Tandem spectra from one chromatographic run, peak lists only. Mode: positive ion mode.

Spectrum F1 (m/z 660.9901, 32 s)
660.9977 100%, 577.2446 47%, 214.9238 40%, 616.3362 37%, 624.7506 37%, 451.8317 33%, 584.8176 33%, 366.8576 31%, 587.7540 31%, 508.3358 30%, 518.7051 30%, 651.2162 29%, 283.1492 28%, 581.2808 28%, 589.9136 28%, 215.1864 27%, 542.6912 27%, 583.0571 27%

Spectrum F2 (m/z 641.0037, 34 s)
602.0309 100%, 641.0046 67%, 470.1739 26%, 594.9542 22%, 435.9739 22%, 393.9613 20%, 150.0654 18%, 358.4143 18%, 521.9947 17%, 577.0982 16%, 247.1312 14%, 509.7029 14%, 455.9654 13%, 576.4688 13%, 603.0540 13%, 248.9161 13%, 332.9399 13%, 477.5357 13%

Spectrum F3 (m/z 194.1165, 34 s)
194.1155 100%, 135.0450 27%, 144.9942 13%, 149.1417 10%, 172.9882 10%, 133.0832 10%, 169.1192 9%, 177.0472 9%, 87.0470 8%, 98.9839 8%, 166.9867 8%, 172.9461 7%, 115.9991 7%, 133.0304 6%, 170.9987 6%, 99.9679 5%, 189.9722 5%, 170.9552 5%

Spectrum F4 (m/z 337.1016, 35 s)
337.1052 100%, 319.2916 14%, 278.0738 10%, 83.0890 8%, 117.0900 8%, 318.6960 8%, 117.0550 7%, 283.1412 7%, 310.3444 7%, 236.1558 6%, 267.0224 6%, 262.0553 6%, 211.9260 5%, 250.9363 5%, 265.1123 5%, 298.9433 5%, 99.1180 5%, 221.0117 5%

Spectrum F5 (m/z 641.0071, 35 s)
602.0248 100%, 641.0059 90%, 622.0443 27%, 637.9645 27%, 330.2991 23%, 611.6328 23%, 517.9977 19%, 199.9702 19%, 603.0140 16%, 430.8769 16%, 294.9379 15%, 581.9717 15%, 417.2580 15%, 506.9631 15%, 563.0331 15%, 250.9366 14%, 309.0284 14%, 123.9925 13%

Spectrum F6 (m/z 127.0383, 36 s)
127.0383 100%, 84.9591 42%, 85.9653 5%, 110.0593 5%

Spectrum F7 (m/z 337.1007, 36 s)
337.1047 100%, 272.1115 10%, 109.1060 10%, 293.2234 8%, 303.1823 6%, 274.9806 6%, 205.0294 5%, 316.0228 5%, 312.9312 5%, 174.8496 4%, 335.2137 4%, 302.0775 4%, 229.0592 3%, 250.9377 3%, 335.1862 3%

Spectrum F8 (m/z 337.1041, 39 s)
337.0993 100%, 331.2101 14%, 307.0425 10%, 137.1368 9%, 137.1824 8%, 172.8768 8%, 328.9947 7%, 266.9140 7%, 312.9169 7%, 209.1387 6%, 262.9215 6%, 257.9676 6%, 222.9429 5%, 251.9943 5%, 279.0811 5%, 213.0670 5%, 315.2374 5%, 331.1461 5%

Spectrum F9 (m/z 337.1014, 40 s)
337.1047 100%, 277.1118 10%, 81.0340 9%, 321.9469 8%, 291.0486 7%, 137.1315 6%, 250.1283 6%, 330.9757 6%, 275.2513 6%, 265.0947 6%, 304.1255 6%, 153.0960 5%, 310.9102 5%, 315.8926 5%, 231.2049 5%, 315.2355 5%, 296.0634 4%

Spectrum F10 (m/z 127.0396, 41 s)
127.0375 100%, 84.9618 52%, 120.9833 21%, 110.0636 9%, 110.0114 7%, 114.0232 7%, 104.0128 6%, 118.9451 6%, 79.0574 6%, 102.9308 6%, 121.9781 5%, 102.9691 5%

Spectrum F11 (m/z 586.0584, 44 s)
586.0512 100%, 558.0136 58%, 476.0027 24%, 331.9522 19%, 349.9642 15%, 243.9527 15%, 267.1733 12%, 471.0277 12%, 245.9344 11%, 387.0206 10%, 227.9541 10%, 226.9814 9%, 268.9371 9%, 287.9488 9%, 515.0058 9%, 329.9578 9%, 569.6645 9%, 168.0020 9%

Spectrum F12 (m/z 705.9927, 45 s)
644.0121 100%, 705.9829 63%, 645.0162 22%, 602.0392 20%, 622.0129 14%, 88.1160 11%, 643.9517 11%, 517.9971 9%, 250.0015 9%, 685.9639 8%, 331.2111 7%, 272.9510 7%, 397.4393 7%, 483.3517 7%, 531.8948 7%, 641.4946 7%, 623.0632 6%, 538.0054 6%

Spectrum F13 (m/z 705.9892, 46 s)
644.0088 100%, 705.9825 53%, 622.0261 16%, 602.0314 13%, 645.0071 12%, 606.9064 5%, 168.9805 5%, 374.0015 5%, 392.0168 5%, 393.9702 5%, 332.9979 5%, 389.9795 5%, 622.0673 5%, 84.0839 5%, 456.9854 4%, 158.9943 4%, 521.9984 4%, 529.9583 4%

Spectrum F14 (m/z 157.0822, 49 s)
157.0806 100%, 125.0032 21%, 133.9798 16%, 106.9926 15%, 135.0464 9%, 139.0825 8%, 116.9724 8%, 96.9731 7%, 83.0458 6%, 92.9457 6%, 150.9895 6%

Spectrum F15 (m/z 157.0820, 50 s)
157.0819 100%, 125.0026 21%, 147.0314 7%, 106.9924 6%, 114.0512 6%, 124.9696 5%, 152.9837 5%, 141.9511 5%, 95.9757 4%, 115.9573 4%, 128.9507 4%, 148.0186 3%, 90.9822 3%, 84.9602 3%

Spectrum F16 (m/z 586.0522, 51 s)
558.0153 100%, 586.0441 99%, 475.9857 20%, 309.9418 16%, 393.9669 16%, 413.9698 14%, 455.9959 13%, 254.9217 12%, 398.9869 12%, 485.4280 11%, 559.0172 10%, 244.9240 10%, 285.0695 10%, 272.9479 9%, 411.2115 9%, 207.0592 9%, 391.2899 9%, 504.0647 9%

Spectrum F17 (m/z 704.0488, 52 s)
644.0115 100%, 645.0106 20%, 602.0203 8%, 577.0720 7%, 623.0357 6%, 643.9200 6%, 697.9716 6%, 421.8782 6%, 622.0327 6%, 645.4608 6%, 533.9196 6%, 366.0959 5%, 663.0345 5%, 84.9117 5%, 403.8720 5%, 340.9560 5%, 572.1682 5%, 122.9883 5%

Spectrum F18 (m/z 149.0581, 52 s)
149.0585 100%, 130.0864 33%, 117.0290 28%, 143.0430 27%, 147.0447 25%, 132.0029 19%, 84.9609 18%, 100.0759 17%, 122.0110 14%, 120.0791 13%

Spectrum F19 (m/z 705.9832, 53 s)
644.0096 100%, 705.9814 94%, 645.0198 39%, 685.9841 18%, 602.0228 16%, 623.0394 12%, 540.0179 12%, 657.9672 11%, 83.0226 11%, 84.9607 10%, 290.9245 10%, 207.0795 9%, 602.9805 9%, 313.1248 9%, 622.0284 9%, 376.9750 8%, 394.0038 8%, 334.9564 8%

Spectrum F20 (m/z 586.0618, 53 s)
558.0159 100%, 393.9686 31%, 334.9526 11%, 559.0123 11%, 508.8829 10%, 145.0463 9%, 539.9908 9%, 167.0130 9%, 350.9934 9%, 157.8146 9%, 289.9452 9%, 330.9208 9%, 467.9791 9%, 525.4946 8%, 203.9506 8%, 204.9784 8%, 413.8174 8%, 480.0838 8%

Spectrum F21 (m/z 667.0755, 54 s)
622.0282 100%, 623.0278 17%, 540.0134 12%, 328.9819 7%, 393.9796 7%, 477.9944 5%, 539.9716 5%, 299.0095 5%, 246.9214 5%, 353.9669 5%, 368.8759 5%, 637.0526 5%, 494.0215 5%, 255.9475 5%, 289.0356 5%, 624.0378 5%, 582.0065 4%, 533.0064 4%

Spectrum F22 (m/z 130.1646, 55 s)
97.0087 100%, 87.0459 80%, 114.0472 63%, 114.9704 57%, 113.0259 55%, 126.0457 55%, 107.0242 49%, 115.9650 45%, 98.9814 33%

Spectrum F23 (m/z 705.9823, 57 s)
644.0145 100%, 705.9829 22%, 645.0254 20%, 622.0326 12%, 602.0205 12%, 582.0194 9%, 170.9969 8%, 84.9612 8%, 246.9592 7%, 604.0422 6%, 697.9831 6%, 420.9895 6%, 393.9638 6%, 602.9996 6%, 516.9159 5%, 685.9754 5%, 525.9780 5%, 606.1972 5%

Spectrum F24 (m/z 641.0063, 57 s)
641.0049 100%, 602.0217 48%, 562.0169 16%, 603.0275 15%, 186.9732 12%, 371.9763 12%, 622.0378 11%, 582.0156 10%, 629.0546 10%, 204.9358 8%, 538.0087 7%, 592.7375 7%, 597.9636 7%, 465.9834 7%, 455.9801 6%, 568.4019 6%, 601.9127 6%, 125.9890 6%

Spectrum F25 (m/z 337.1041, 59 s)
337.1003 100%, 193.1075 8%, 229.1615 7%, 201.0034 7%, 277.1216 6%, 288.0977 6%, 313.8519 6%, 136.9217 5%, 194.9747 5%, 289.1249 5%, 313.1984 5%, 182.0368 4%, 308.8892 4%, 319.1915 4%, 136.9537 4%, 206.0826 4%, 298.9815 4%

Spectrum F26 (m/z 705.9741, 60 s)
644.0114 100%, 622.0338 21%, 644.9963 19%, 86.1009 13%, 602.0230 11%, 419.0167 11%, 541.0248 11%, 269.9840 11%, 282.1233 11%, 637.9777 11%, 643.9514 11%, 275.9525 10%, 520.5677 9%, 542.0249 9%, 477.8084 9%, 288.0453 9%, 645.0378 9%, 685.9636 8%

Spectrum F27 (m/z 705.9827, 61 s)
644.0118 100%, 705.9803 42%, 645.0101 21%, 602.0219 9%, 455.9951 9%, 643.9572 9%, 643.9333 8%, 398.0320 6%, 476.1173 6%, 622.0226 6%, 429.9169 5%, 646.0029 5%, 645.0634 5%, 641.0170 5%, 685.0526 5%, 402.9392 5%, 229.9310 5%, 331.9563 5%

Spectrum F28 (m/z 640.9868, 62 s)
602.0212 100%, 501.0827 20%, 440.0804 18%, 435.8852 17%, 540.0510 17%, 336.9462 16%, 542.0429 15%, 332.9390 14%, 412.3607 14%, 164.9884 13%, 383.2597 13%, 391.9758 13%, 579.3591 13%, 579.8346 12%, 582.0178 12%, 192.9401 12%, 332.2182 12%, 457.9685 12%

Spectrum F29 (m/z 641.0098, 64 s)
641.0059 100%, 602.0199 91%, 518.0060 15%, 308.9431 15%, 582.0183 15%, 204.9528 14%, 288.9291 14%, 432.3698 13%, 313.2070 12%, 449.9518 11%, 637.9686 11%, 359.1988 11%, 375.9487 11%, 331.9547 11%, 248.0964 10%, 502.0137 10%, 520.0012 10%, 311.9157 10%

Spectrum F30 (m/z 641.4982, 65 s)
602.0171 100%, 641.4961 36%, 582.0146 29%, 603.0363 25%, 562.0084 20%, 622.0259 20%, 250.9677 19%, 542.0071 19%, 168.1876 18%, 272.0569 17%, 518.0134 17%, 601.9277 17%, 259.9565 17%, 637.9932 16%, 405.0283 16%, 544.9600 16%, 127.0094 15%, 227.9626 15%

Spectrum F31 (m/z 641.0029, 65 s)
640.9996 100%, 602.0273 72%, 518.0049 14%, 617.9659 14%, 562.0145 12%, 582.0408 11%, 537.2439 10%, 246.9175 10%, 559.3152 9%, 618.0004 9%, 637.9603 9%, 455.9940 9%, 159.0093 9%, 338.0007 9%, 582.0151 9%, 140.0753 8%, 209.0293 8%, 602.9835 8%

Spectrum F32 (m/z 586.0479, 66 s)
586.0443 100%, 558.0154 66%, 349.9654 14%, 267.9390 13%, 319.9203 11%, 297.2247 11%, 401.9576 11%, 415.4381 11%, 182.9742 10%, 361.0579 10%, 261.0930 10%, 371.9734 10%, 391.8955 10%, 372.8637 9%, 270.9174 9%, 269.9254 8%, 413.9474 8%, 373.9668 8%

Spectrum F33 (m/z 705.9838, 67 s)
644.0123 100%, 602.0283 42%, 705.9850 41%, 622.0211 20%, 582.0183 19%, 645.0199 15%, 532.9138 9%, 353.9191 9%, 685.9796 9%, 393.9745 9%, 510.8388 8%, 638.5739 8%, 621.9667 7%, 579.9915 7%, 648.0287 7%, 622.6628 7%, 637.9811 7%, 332.9546 6%

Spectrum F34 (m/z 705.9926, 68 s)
644.0115 100%, 602.0269 25%, 645.0174 23%, 622.0308 13%, 603.0193 11%, 404.8727 9%, 631.4815 9%, 266.9886 8%, 601.9725 8%, 397.4865 7%, 413.3916 7%, 309.9452 7%, 265.1568 7%, 322.2636 7%, 372.8832 6%, 583.0104 6%, 565.1384 6%, 529.9548 6%

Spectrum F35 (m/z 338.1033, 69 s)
338.1041 100%, 256.0589 25%, 110.9934 20%, 298.8878 19%, 166.1308 18%, 331.2102 17%, 294.8787 16%, 173.0395 14%, 178.9963 14%, 293.1031 14%, 315.9635 14%, 101.1159 14%, 139.0043 14%, 233.9610 14%, 319.2770 13%, 330.9071 13%, 84.9600 12%, 314.2037 12%

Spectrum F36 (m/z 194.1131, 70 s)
194.1163 100%, 76.9734 10%, 175.0270 10%, 141.0493 9%, 177.1592 9%, 109.9937 9%, 170.1802 9%, 127.1393 8%, 109.9597 8%, 175.1321 8%, 135.0472 7%, 83.0233 7%, 142.9796 7%, 98.9862 6%, 165.0111 5%, 168.0397 5%

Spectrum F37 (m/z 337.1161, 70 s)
332.2188 100%, 328.9224 81%, 123.1136 74%, 85.1041 65%, 203.9060 63%, 223.9740 60%, 268.9448 60%, 306.2660 60%, 97.0566 58%, 183.1113 58%, 335.1205 58%, 335.1557 58%, 83.0798 56%, 159.0600 56%, 137.1365 54%, 249.0128 49%, 292.2331 49%, 253.9997 47%

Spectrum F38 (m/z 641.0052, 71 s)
641.0035 100%, 602.0185 28%, 582.0272 15%, 622.0269 9%, 497.9985 9%, 631.5005 9%, 173.2198 9%, 481.5235 8%, 484.9900 8%, 327.9990 8%, 603.0245 8%, 493.1964 7%, 582.6640 7%, 521.9894 7%, 262.9304 7%, 531.6434 7%, 373.9536 7%, 544.5922 7%

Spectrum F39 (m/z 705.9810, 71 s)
644.0101 100%, 705.9781 54%, 602.0304 20%, 644.9996 20%, 582.0234 11%, 253.9978 10%, 622.0137 10%, 405.9652 10%, 466.0209 10%, 518.9595 9%, 641.5167 9%, 552.8687 9%, 641.0054 9%, 629.4424 9%, 292.9113 8%, 229.9173 8%, 571.9026 8%, 598.9528 8%

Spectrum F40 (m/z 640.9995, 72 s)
641.0010 100%, 602.0253 79%, 631.6785 16%, 265.9480 14%, 540.0064 12%, 603.0284 11%, 542.0145 10%, 562.0117 10%, 443.0552 9%, 582.0192 9%, 518.0071 8%, 289.9496 8%, 448.0576 8%, 461.0710 8%, 502.4457 8%, 305.9317 7%, 426.1570 7%, 622.0242 7%

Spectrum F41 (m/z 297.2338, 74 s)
297.2371 100%, 115.9798 14%, 83.0505 13%, 239.0330 12%, 81.0460 12%, 97.1000 10%, 93.0720 10%, 139.0369 8%, 91.0569 8%, 279.2297 8%, 280.2292 8%, 292.8723 8%, 293.0806 8%, 259.2012 8%, 257.0719 7%, 235.0803 7%, 290.8927 7%, 295.1074 7%

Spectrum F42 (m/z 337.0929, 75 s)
313.7529 100%, 205.9808 74%, 313.9255 64%, 203.2140 60%, 252.9926 60%, 222.1142 58%, 313.1911 58%, 85.1040 56%, 190.2342 54%, 238.9209 52%, 317.9984 52%, 325.9663 50%, 308.9819 46%, 335.2393 46%, 137.0622 42%, 257.2400 40%, 279.2681 40%, 332.2184 40%

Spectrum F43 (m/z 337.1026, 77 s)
337.1008 100%, 335.1373 7%, 201.0584 7%, 244.9534 6%, 305.6886 6%, 154.0133 6%, 312.3781 5%, 254.1945 5%, 203.0273 5%, 290.9952 4%, 303.2354 4%, 199.1071 4%, 259.1716 4%, 273.0368 4%, 289.8662 4%, 320.3066 4%, 209.9905 4%, 291.0862 3%

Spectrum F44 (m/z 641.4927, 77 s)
602.0180 100%, 582.0145 38%, 603.0198 38%, 622.0277 30%, 518.0005 26%, 522.9988 25%, 463.9519 25%, 637.9650 24%, 167.0283 21%, 331.9510 21%, 542.0221 20%, 274.2306 19%, 198.9608 19%, 230.0283 19%, 639.8702 19%, 401.8864 18%, 439.9811 18%, 250.9759 17%

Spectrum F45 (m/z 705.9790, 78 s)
644.0105 100%, 705.9819 41%, 645.0201 19%, 622.0317 18%, 602.0254 7%, 343.9781 6%, 212.9151 6%, 685.9300 6%, 585.0226 6%, 528.4561 5%, 634.4544 5%, 562.9600 5%, 642.6326 5%, 242.9717 5%, 482.9478 5%, 183.0648 4%, 477.9748 4%, 584.4736 4%

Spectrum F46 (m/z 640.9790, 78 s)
602.0133 100%, 504.1747 28%, 501.9941 23%, 562.0150 23%, 479.9980 22%, 374.9757 21%, 494.8333 20%, 311.9114 19%, 549.7910 19%, 597.9299 18%, 186.9567 17%, 287.9369 17%, 288.9262 17%, 413.8933 17%, 508.2240 17%, 252.9148 16%, 321.0404 16%, 514.4880 16%

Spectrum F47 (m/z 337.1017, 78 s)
337.1004 100%, 183.2105 8%, 256.0841 8%, 231.2090 7%, 189.0038 6%, 151.0767 6%, 313.2098 5%, 329.1945 5%, 335.2152 5%, 276.2628 5%

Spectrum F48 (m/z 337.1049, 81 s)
337.1011 100%, 276.9821 5%, 331.2205 5%, 211.8975 4%, 330.9163 4%, 116.0642 4%, 184.2072 3%, 335.2599 3%, 229.0729 3%, 84.9616 3%, 297.0576 3%, 233.0709 3%, 254.9967 3%, 284.0839 3%, 249.0613 3%, 330.8608 3%, 249.1024 2%, 269.1576 2%

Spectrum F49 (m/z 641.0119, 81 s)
602.0174 100%, 603.0167 25%, 518.9948 21%, 618.7079 21%, 168.9721 19%, 619.6347 19%, 207.9487 17%, 286.0393 17%, 310.8110 17%, 331.9617 17%, 613.0983 17%, 214.9255 15%, 364.9073 15%, 589.7487 15%, 301.0296 15%, 374.9575 15%, 395.9553 15%, 541.9833 15%

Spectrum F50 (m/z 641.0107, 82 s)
602.0245 100%, 638.4102 23%, 637.9667 19%, 543.4871 18%, 308.9774 17%, 540.0288 16%, 385.2377 16%, 388.9482 16%, 631.0033 16%, 221.9875 15%, 245.9427 14%, 584.0229 14%, 615.8406 14%, 186.9616 13%, 172.1059 13%, 453.6565 13%, 569.4013 13%, 316.1554 12%

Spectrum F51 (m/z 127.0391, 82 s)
127.0383 100%, 84.9602 58%, 113.0587 7%, 116.9649 6%, 102.9731 6%, 82.0152 5%, 99.0032 5%

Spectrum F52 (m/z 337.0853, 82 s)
216.9843 100%, 141.0673 93%, 169.0307 87%, 331.2219 87%, 137.1341 83%, 143.0369 77%, 335.2152 77%, 135.0101 73%, 239.9182 70%, 268.2637 70%, 277.1442 67%, 292.3050 67%, 309.6712 67%, 240.9577 63%, 220.9385 60%, 311.1831 57%, 245.0359 53%

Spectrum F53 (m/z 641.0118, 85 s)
641.0031 100%, 602.0256 47%, 603.0225 14%, 393.9687 13%, 341.0869 7%, 537.4778 7%, 517.9955 7%, 228.9027 7%, 397.0021 7%, 306.0802 6%, 533.9579 6%, 538.6542 6%, 494.8930 6%, 359.2430 6%, 556.8817 6%, 234.9244 5%, 510.4386 5%, 355.9446 5%

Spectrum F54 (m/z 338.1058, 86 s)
99.9342 100%, 338.1033 98%, 258.9326 93%, 332.2150 88%, 127.0236 85%, 310.9437 73%, 269.2185 63%, 132.9560 61%, 314.0645 61%, 265.2450 59%, 191.0244 54%, 250.9334 54%, 319.2815 51%, 336.1247 51%, 177.0495 49%, 327.1460 49%, 294.9230 46%, 311.1897 46%

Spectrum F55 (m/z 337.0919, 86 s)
247.0132 100%, 111.1192 92%, 89.0589 87%, 315.0016 81%, 137.1300 70%, 93.0149 65%, 219.9936 65%, 303.2252 65%, 195.0495 62%, 215.0190 59%, 283.1143 59%, 327.1556 57%, 259.0789 54%, 335.1258 54%, 275.1972 51%, 313.2067 51%, 141.1631 49%

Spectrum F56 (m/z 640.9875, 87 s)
602.0208 100%, 540.0012 38%, 289.9500 30%, 527.8124 28%, 455.9898 27%, 540.1429 22%, 235.9709 21%, 375.9664 21%, 331.2155 21%, 504.0558 21%, 509.9421 21%, 291.0377 20%, 295.8990 20%, 495.4314 20%, 435.9785 19%, 480.9264 18%, 588.2480 18%, 172.9507 17%

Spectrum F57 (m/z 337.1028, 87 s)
337.1025 100%, 85.1048 7%, 149.0250 6%, 101.0591 6%, 190.9566 6%, 290.9537 6%, 155.0935 5%, 272.9997 5%, 329.8887 5%, 95.0736 5%, 197.1315 5%, 316.9038 5%, 335.0709 4%, 159.0778 4%, 320.0698 4%, 320.2959 4%, 219.0177 4%, 326.9402 4%

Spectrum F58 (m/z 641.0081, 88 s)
602.0252 100%, 641.0148 85%, 274.9322 15%, 496.1551 13%, 622.0198 13%, 254.9881 12%, 339.0316 12%, 517.9970 12%, 397.9541 11%, 554.7618 10%, 281.2021 10%, 496.0504 10%, 456.9607 9%, 412.9341 9%, 582.0057 9%, 248.9777 8%, 329.9571 8%, 620.0739 8%

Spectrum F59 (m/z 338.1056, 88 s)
338.1102 100%, 226.1253 25%, 332.2177 23%, 306.9457 21%, 96.0890 20%, 140.9252 20%, 167.1250 20%, 319.2804 20%, 336.1143 19%, 315.0737 18%, 89.0592 17%, 316.9159 17%, 320.2838 17%, 130.0767 17%, 131.0846 16%, 321.2864 16%, 268.9440 15%, 331.1833 15%

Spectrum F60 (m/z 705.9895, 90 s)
644.0111 100%, 705.9894 32%, 645.0145 32%, 602.0280 28%, 622.0303 18%, 646.0139 8%, 527.9487 7%, 288.9557 7%, 84.9595 6%, 627.8254 6%, 522.8482 6%, 637.9840 6%, 309.9759 5%, 603.0347 5%, 644.0934 5%, 648.0130 5%, 252.9271 5%, 555.8226 5%

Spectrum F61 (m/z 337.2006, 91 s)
299.0697 100%, 223.0219 94%, 215.1808 91%, 185.1388 88%, 239.0567 82%, 209.9569 79%, 252.1295 79%, 127.0374 73%, 156.1345 71%, 190.9622 65%, 218.9277 65%, 335.3333 65%, 84.9636 62%, 328.9352 59%, 334.0561 59%, 301.1122 56%, 321.9071 56%, 329.1991 56%

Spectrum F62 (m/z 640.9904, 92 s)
602.0217 100%, 393.9685 51%, 398.8721 22%, 509.4627 22%, 425.3408 20%, 532.8158 19%, 371.9655 18%, 603.0281 18%, 458.9860 18%, 562.0063 17%, 399.9911 17%, 192.9677 16%, 534.5404 16%, 415.9776 16%, 465.9360 16%, 268.9890 15%, 582.0033 15%, 248.9154 15%

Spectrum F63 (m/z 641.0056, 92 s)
641.0037 100%, 602.0229 35%, 455.9947 12%, 328.7875 9%, 541.9975 8%, 606.1000 8%, 520.0043 8%, 292.9183 7%, 501.9825 7%, 521.9930 7%, 621.5989 7%, 458.9922 7%, 311.2293 7%, 233.9162 7%, 517.9917 6%, 597.9823 6%, 271.9306 6%, 579.9920 6%

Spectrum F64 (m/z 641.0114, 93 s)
602.0266 100%, 641.0182 48%, 417.9666 18%, 139.1144 17%, 373.9623 16%, 273.3222 16%, 345.7448 15%, 386.4304 15%, 249.9610 13%, 473.9733 13%, 637.9674 13%, 435.9600 12%, 475.5521 12%, 541.4471 12%, 291.2292 12%, 291.9937 12%, 396.9743 12%, 444.3113 12%

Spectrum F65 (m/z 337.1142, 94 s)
280.0919 100%, 315.0340 95%, 136.0282 87%, 233.0376 87%, 297.0919 76%, 295.9220 68%, 146.1013 58%, 159.1134 58%, 268.9322 58%, 143.0844 55%, 335.2209 55%, 311.9364 53%, 313.1320 53%, 289.0868 50%, 335.1808 47%, 205.0186 42%, 294.8779 42%, 313.2036 42%

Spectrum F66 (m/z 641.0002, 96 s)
641.0035 100%, 602.0203 31%, 540.0082 11%, 601.9088 11%, 570.6927 10%, 637.9815 8%, 285.9319 8%, 543.1490 8%, 284.9407 8%, 444.9798 8%, 147.9539 6%, 308.9239 6%, 358.9758 6%, 479.9848 6%, 514.9730 6%, 204.9649 5%, 560.8063 5%, 618.9880 5%

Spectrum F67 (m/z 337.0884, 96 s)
313.1933 100%, 150.8957 92%, 313.2206 83%, 332.2229 81%, 331.2156 75%, 317.0660 69%, 187.1510 58%, 222.9454 56%, 123.0830 50%, 300.1129 50%, 169.1006 47%, 173.0975 47%, 334.7257 47%

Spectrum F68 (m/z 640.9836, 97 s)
602.0266 100%, 517.9987 44%, 585.7563 31%, 582.0316 27%, 603.0222 24%, 547.1079 21%, 273.8998 21%, 504.4896 19%, 330.9238 18%, 499.9137 18%, 542.0146 18%, 407.0176 17%, 236.9984 16%, 538.0167 16%, 214.9354 16%, 233.0502 16%, 499.9946 16%, 191.0239 15%

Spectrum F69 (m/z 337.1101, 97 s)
331.2116 100%, 195.0154 95%, 319.2563 86%, 149.0587 80%, 247.0837 75%, 313.1997 73%, 153.9045 66%, 127.0404 64%, 335.0140 61%, 120.0776 59%, 135.1116 59%, 296.9048 59%, 86.1072 57%, 320.2885 57%, 216.8619 55%, 318.2747 55%, 81.0348 50%, 203.0312 50%

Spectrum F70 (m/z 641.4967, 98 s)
602.0250 100%, 603.0189 29%, 455.9957 19%, 181.0912 16%, 542.0003 14%, 558.0206 14%, 252.9524 13%, 498.4418 13%, 582.0298 13%, 337.2032 12%, 353.0201 12%, 415.9779 11%, 551.9584 11%, 630.9865 11%, 394.9889 11%, 509.6804 11%, 254.9282 10%, 332.0207 10%

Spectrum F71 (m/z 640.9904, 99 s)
602.0204 100%, 582.0086 18%, 228.9686 16%, 245.9383 13%, 521.9923 12%, 622.0430 12%, 617.9742 12%, 603.0205 11%, 455.9927 11%, 517.9980 11%, 236.0912 11%, 427.4343 10%, 292.9249 10%, 282.9800 10%, 538.0224 10%, 169.9975 9%, 356.9135 9%, 533.4380 9%

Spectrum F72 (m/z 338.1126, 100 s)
269.9956 100%, 169.1703 86%, 314.8843 81%, 206.9759 77%, 313.0627 67%, 228.9166 60%, 297.2170 60%, 336.1857 60%, 154.9989 58%, 198.0023 53%, 152.0984 47%, 242.9243 44%, 183.1021 42%, 268.1154 42%, 297.0662 40%, 280.9812 37%, 331.2178 37%

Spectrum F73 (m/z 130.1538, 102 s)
97.0136 100%, 102.9699 92%, 128.0207 84%, 106.0140 76%, 115.9715 63%, 84.9606 61%, 87.0814 47%

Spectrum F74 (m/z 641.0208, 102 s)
602.0179 100%, 641.0115 81%, 603.0283 41%, 219.0124 24%, 332.9429 24%, 125.9933 20%, 621.9985 19%, 581.9664 17%, 517.9976 15%, 584.8576 15%, 518.4811 15%, 318.9307 14%, 355.1515 14%, 402.0276 14%, 411.9578 14%, 423.7805 14%, 521.6060 14%, 566.0846 14%

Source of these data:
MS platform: impact
Method: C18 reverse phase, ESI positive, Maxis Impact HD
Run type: standard
Project: Malawi Legume Study
